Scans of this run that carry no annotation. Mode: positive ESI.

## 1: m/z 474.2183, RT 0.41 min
MZ;Height
132.1015;100
86.0973;36
136.0606;14
295.0875;14
133.1060;12
214.0583;12
127.0398;11
191.0397;10
200.0444;8
133.0598;7
268.1022;6
209.0479;6
134.0434;6
307.0703;6
265.0610;5
201.0499;5
276.9972;5
145.0507;5
182.0331;4
205.0538;4
85.0269;4
272.0666;4

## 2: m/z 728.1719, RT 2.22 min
MZ;Height
377.0848;100
163.0396;24
378.0867;12
355.1033;5
164.0427;4
374.0786;3
375.1272;2
215.0522;2
585.1095;2
429.0693;2
379.0870;1
411.0554;1
185.0205;1
359.0692;1

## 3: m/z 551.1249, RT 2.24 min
MZ;Height
163.0392;100
411.0600;14
429.0750;13
164.0416;11
135.0449;9
387.0595;7
145.0281;7
273.0275;5
405.0717;4
231.0188;4
430.0786;4
447.0799;4
237.0056;4
374.0805;4
377.0797;3
388.0685;3
221.0348;3
393.0434;3
412.0600;3
423.0857;3

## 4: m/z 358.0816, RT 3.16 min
MZ;Height
147.0439;100
257.0300;23
119.0481;16
239.0259;10
148.0481;10
177.0552;9
191.0700;8
91.0559;7
145.0220;6
165.0505;5
179.0267;5
149.0572;5
164.0419;5
197.0467;5

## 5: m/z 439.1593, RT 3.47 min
MZ;Height
437.2352;100
439.1591;63
357.1807;12
230.1403;9
109.1016;6
166.0888;6

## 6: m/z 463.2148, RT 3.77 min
MZ;Height
463.2158;100
303.0521;14
184.0729;5
304.0497;4

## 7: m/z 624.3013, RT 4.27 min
MZ;Height
622.0294;100
540.0064;11
558.0173;4
477.9911;4
475.9960;2
393.9716;2
455.9878;2
415.9730;2
413.9787;2
541.0106;1
331.9517;1
351.9591;1

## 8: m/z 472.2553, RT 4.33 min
MZ;Height
472.2567;100
133.0857;17
469.2467;15
469.7489;14
177.1116;7
470.2475;5

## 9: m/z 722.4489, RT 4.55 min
MZ;Height
722.4489;100
720.4224;3

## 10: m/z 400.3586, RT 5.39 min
MZ;Height
400.3582;100
398.3432;23

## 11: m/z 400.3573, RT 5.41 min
MZ;Height
400.3571;100
398.3423;11

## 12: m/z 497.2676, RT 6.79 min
MZ;Height
457.2325;100
473.1976;52
337.2733;32
458.2369;19
474.2033;16
195.0034;13
439.2237;13
377.2674;11
184.0730;10
120.9647;8
337.2068;7
455.1868;6
145.9958;6
491.2039;4
475.2016;4
338.2760;4
494.5727;4
164.0101;4

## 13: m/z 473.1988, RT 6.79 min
MZ;Height
337.2737;100
306.2801;25
473.1990;10
337.2114;9
98.9846;9
121.0998;8
109.1008;5
81.0710;5
228.9794;5
97.0683;4

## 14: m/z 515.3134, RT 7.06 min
MZ;Height
459.2473;100
313.2761;20
460.2545;19
104.1061;18
184.0733;13
146.9820;13
353.1956;9
478.3304;8
515.3149;6
485.7701;5
216.9789;4

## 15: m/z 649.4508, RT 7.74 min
MZ;Height
649.4514;100
346.2733;13
184.0737;9
347.2773;2
337.1084;2
303.1868;2

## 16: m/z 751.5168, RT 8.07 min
MZ;Height
751.5204;100
283.2603;8
493.3895;6
749.4747;6
291.2399;5
577.5192;4
578.5204;4
184.0759;4

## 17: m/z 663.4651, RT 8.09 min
MZ;Height
663.4658;100
184.0743;8
283.2603;2
519.4019;2
622.0242;1
133.0875;1

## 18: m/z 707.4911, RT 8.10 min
MZ;Height
707.4918;100
184.0705;11
133.0822;4
284.2667;3
283.2582;3
704.4734;3
291.2330;3
705.4064;3
335.1892;3

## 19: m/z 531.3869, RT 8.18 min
MZ;Height
531.3854;100
531.3133;6

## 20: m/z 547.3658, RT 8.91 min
MZ;Height
547.3653;100

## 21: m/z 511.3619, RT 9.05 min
MZ;Height
508.5808;100
511.3597;77
509.5836;37

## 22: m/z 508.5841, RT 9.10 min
MZ;Height
508.5814;100
341.3106;4

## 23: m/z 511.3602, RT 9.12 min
MZ;Height
511.3613;100
508.5820;24
509.5870;9
203.0558;1

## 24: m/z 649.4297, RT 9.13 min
MZ;Height
649.4291;100
337.1069;21

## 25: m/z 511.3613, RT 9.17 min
MZ;Height
511.3625;100
508.5817;58
509.5893;29

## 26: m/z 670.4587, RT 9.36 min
MZ;Height
670.4573;100
575.5007;15
667.4083;9
573.4908;7
576.5029;7
668.4217;5

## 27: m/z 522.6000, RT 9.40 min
MZ;Height
522.5979;100
520.5743;11
270.3142;4
381.3237;4
184.0719;3
244.1642;3

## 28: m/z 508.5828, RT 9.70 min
MZ;Height
508.5822;100
270.3172;2

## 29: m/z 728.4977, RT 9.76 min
MZ;Height
728.4965;100
601.5201;43
599.5031;24
337.1056;16
600.5024;13
602.5240;13
603.5291;10
589.4846;10
365.1060;7
183.0400;6
263.2343;6
337.2741;5
277.2206;5
725.4966;5
605.5469;5
338.1053;4
339.2910;4
265.2526;4
552.4988;4
341.2988;3
261.2223;3
725.4236;3

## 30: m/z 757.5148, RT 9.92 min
MZ;Height
757.5185;100
184.0741;69
755.4539;17
575.5070;8
631.5653;5
337.1678;4
263.2366;4
563.3701;3
185.0748;3
505.3414;3
534.4783;2
389.2529;2

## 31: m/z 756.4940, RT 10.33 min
MZ;Height
756.4897;100
184.0726;19
575.5040;7
313.2739;6
733.9942;5
631.5688;4
733.4967;3
336.2658;2
591.3687;2
573.4866;2
475.2825;2
335.2570;2
261.2250;2
707.4490;2
314.2873;2
337.2649;2
533.3267;2

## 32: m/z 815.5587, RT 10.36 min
MZ;Height
815.5598;100
184.0734;47
813.5099;10
634.5854;3
185.0782;3
533.2700;3
812.6210;2
632.5719;2
337.1040;2
689.6389;2
649.4863;2
629.5472;2
505.3256;2
506.3421;2
563.3730;2

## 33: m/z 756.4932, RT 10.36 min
MZ;Height
756.4909;100
184.0730;36
575.5002;12
631.5719;7
337.1699;6
632.5634;5
185.0800;5
627.5328;5
754.5175;5
337.1060;4
313.2680;4
733.4910;4
261.2243;4

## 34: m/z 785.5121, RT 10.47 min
MZ;Height
184.0733;100
785.5126;92
185.0783;5
762.5112;4
763.0098;3
599.4958;3
601.5129;3
664.6205;2
365.1034;2
783.5196;2
591.3806;2
575.5012;2
763.5136;2
417.2478;2
783.0381;2
345.1501;1

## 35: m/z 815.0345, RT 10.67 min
MZ;Height
815.0359;100
184.0725;14
791.5245;4
649.4157;3
417.2487;3
812.5070;3
535.2880;3
575.5081;3
792.0301;3
811.4902;3
813.4910;2
591.3748;2
475.2917;2
99.0797;2
536.2991;2
229.1362;2
601.5286;2
337.2651;2
707.4551;1

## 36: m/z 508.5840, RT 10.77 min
MZ;Height
508.5816;100
506.5632;2

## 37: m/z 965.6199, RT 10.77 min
MZ;Height
965.6196;100
681.3431;4
336.2608;2

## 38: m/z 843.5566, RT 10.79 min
MZ;Height
843.5545;100
599.5024;4
475.2892;3
591.3737;3
87.0456;3
600.5060;2
533.3309;2
820.5587;2
765.5086;2
707.4479;2
184.0742;2
417.2442;2
337.2745;2
649.4171;2
157.1227;1
200.1193;1
144.0910;1
821.0512;1
101.0961;1
824.5252;1
784.4860;1

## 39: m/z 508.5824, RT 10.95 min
MZ;Height
508.5850;100
492.5459;4
506.5672;3

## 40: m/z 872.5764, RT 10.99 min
MZ;Height
872.5755;100
575.4991;5
649.4107;4
707.4504;3
765.4875;3
475.2869;3
87.0462;3
533.3345;3
849.5659;2
591.3608;2
650.4138;2
359.2046;2
870.1036;2
417.2431;2
157.1236;2
200.1208;1
766.5026;1
708.4600;1
823.5427;1
184.0708;1
319.2082;1

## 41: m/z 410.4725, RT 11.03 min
MZ;Height
410.4720;100
408.4211;30
156.1397;8
242.2843;2
158.1917;2
324.3275;1
157.1425;1

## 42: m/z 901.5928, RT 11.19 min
MZ;Height
901.5959;100
707.4600;5
87.0449;5
475.2901;4
649.4247;3
157.1228;3
591.3549;3
417.2442;3
326.0617;3
899.6215;2
592.3923;2
533.3322;2
879.5662;2
823.5361;2
308.0473;2
899.1277;2

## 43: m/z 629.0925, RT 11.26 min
MZ;Height
629.0931;100
530.3843;9
586.4355;7
447.2983;7
505.3400;6

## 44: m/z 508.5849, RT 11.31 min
MZ;Height
508.5823;100
256.2986;4
254.2814;4
254.2470;4
282.3150;3
506.5768;3
505.3413;3

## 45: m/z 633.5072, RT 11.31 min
MZ;Height
633.5065;100
630.5600;7
631.4923;4
631.4241;4
630.4219;3
322.2437;3

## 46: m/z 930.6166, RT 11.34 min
MZ;Height
930.6179;100
928.6395;4
765.4941;4
707.4523;3
823.5439;3
649.4203;3
928.1333;2
87.0457;2
533.3273;2
591.3683;2
881.5874;2
475.2828;2
206.1418;2
157.1228;2
766.5032;2
476.2852;1
200.1244;1
882.5927;1
417.2498;1
99.0787;1
708.4637;1

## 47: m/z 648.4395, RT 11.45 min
MZ;Height
648.4387;100
337.1040;6
646.4562;5
632.4301;4
587.4393;4

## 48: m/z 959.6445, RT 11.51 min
MZ;Height
959.6358;100
957.6591;5
707.4552;3
765.5075;3
649.4254;3
533.3289;3
591.3795;3
957.1597;3
87.0433;2
823.5319;2
650.4122;2
475.2899;2
708.4621;2
157.1009;2
881.6081;2

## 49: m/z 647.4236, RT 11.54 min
MZ;Height
647.4205;100
632.4253;14
337.1072;8
632.0787;6
644.4404;6
496.8288;6
417.2450;5

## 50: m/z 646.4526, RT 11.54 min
MZ;Height
646.4609;100
643.4369;70
643.7741;56
644.1028;23
632.4271;21
351.2253;19

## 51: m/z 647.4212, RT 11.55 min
MZ;Height
647.4211;100
643.7676;19
337.1076;16
644.1016;15
632.4193;12
337.1682;8
587.4669;7
438.2839;6

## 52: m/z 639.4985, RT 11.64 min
MZ;Height
639.4954;100
637.5306;6
636.5024;6

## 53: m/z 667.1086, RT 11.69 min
MZ;Height
667.1025;100
663.4611;9
664.1265;7
646.4233;6
510.8268;6
665.4845;6
438.2759;6
389.2520;5

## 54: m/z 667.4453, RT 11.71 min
MZ;Height
667.4456;100
651.4483;4
651.7701;4
417.2425;3
665.5234;3
423.2633;3
652.0903;3
664.1108;3

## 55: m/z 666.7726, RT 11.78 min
MZ;Height
666.7696;100
663.4540;14
651.7676;10
663.1097;8
495.2689;8
652.1039;8
663.7822;5
646.4351;5
496.2690;5
664.4485;5
380.2475;5
409.2656;5
617.4056;4
663.5312;4
389.2556;4
505.3264;4

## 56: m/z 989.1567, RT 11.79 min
MZ;Height
989.1610;100
986.6677;5
200.1204;3
592.3647;3
765.4927;3

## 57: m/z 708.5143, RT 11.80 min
MZ;Height
607.3903;100
663.4534;98
551.3290;86
495.2673;66
664.4570;57
608.3967;50
552.3320;26
496.2715;22
439.1993;15
609.3961;12
665.4686;11
687.4777;7
553.3318;5
705.4698;4
497.2627;3
495.1874;3

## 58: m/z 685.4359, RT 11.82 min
MZ;Height
685.4355;100

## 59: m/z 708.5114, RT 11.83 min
MZ;Height
607.3920;100
551.3286;85
663.4545;85
495.2653;61
664.4578;45
608.3949;43
552.3324;29
496.2716;16
665.4593;10
609.4009;8
553.3350;8
439.2025;8
440.2090;4
708.5112;3
687.4764;3
705.7990;2
497.2769;2
706.4695;2
666.4626;2
610.3956;2
608.3074;1
688.4747;1

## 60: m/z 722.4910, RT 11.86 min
MZ;Height
685.4356;100
686.4393;28
607.3915;13
551.3268;10
663.4551;9
495.2672;7
608.3943;4
664.4581;4
552.3339;4
496.2660;2
687.4418;1
148.9976;1
703.4468;1
609.3934;1

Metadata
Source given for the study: food metagenome
Acquired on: maXis
Preparation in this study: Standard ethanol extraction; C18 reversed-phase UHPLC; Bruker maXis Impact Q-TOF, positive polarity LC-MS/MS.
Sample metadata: extract: ethanol; method: C18 RP-UHPLC, positive mode, maXis Impact; material: apple
Title: GFOP - Food - Plate12 fruit vegetable
Tags: Global FoodOmics, food, fruit, vegetable, GFOP, metabolome
